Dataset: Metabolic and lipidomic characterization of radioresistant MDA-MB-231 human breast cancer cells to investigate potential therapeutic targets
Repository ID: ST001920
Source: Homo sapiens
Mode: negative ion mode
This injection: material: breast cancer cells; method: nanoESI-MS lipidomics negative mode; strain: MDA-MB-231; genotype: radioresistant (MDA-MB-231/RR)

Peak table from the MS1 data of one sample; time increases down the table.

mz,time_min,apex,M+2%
594.3,1.21,7.2e3,-
580.7,1.21,3.9e3,-
1042.5,1.21,3.3e3,-
1090.1,1.21,2.7e3,-
809.9,1.22,4.7e3,-
888.6,1.22,3.5e3,-
634.1,1.22,3.1e3,-
720.5,1.22,2.7e3,-
588.3,1.22,4.6e3,-
750.5,1.22,4.5e3,-
861.5,1.22,3.5e3,-
776.5,1.22,3.2e3,-
883.5,1.22,3.0e3,-
579.5,1.22,2.7e3,-
538.8,1.22,5.2e3,-
863.7,1.22,5.0e3,-
761.7,1.22,4.9e3,-
632.9,1.22,4.3e3,-
1060.6,1.22,3.8e3,-
598.4,1.22,3.7e3,-
820.5,1.22,3.5e3,-
1064.3,1.22,3.4e3,-
745.7,1.22,2.9e3,-
759.6,1.22,6.9e3,-
748.6,1.22,6.0e3,-
757.7,1.22,3.4e3,-
1042.4,1.22,3.0e3,-
512.3,1.22,2.7e3,-
590.1,1.22,5.5e3,-
588.1,1.22,5.4e3,-
568.2,1.22,5.2e3,-
805.3,1.22,4.1e3,-
721.6,1.22,3.4e3,-
764.5,1.22,3.2e3,-
605.0,1.22,3.0e3,-
604.8,1.23,4.0e3,-
600.0,1.23,3.5e3,-
775.5,1.23,3.5e3,-
844.5,1.23,2.8e3,-
866.5,1.23,2.7e3,-
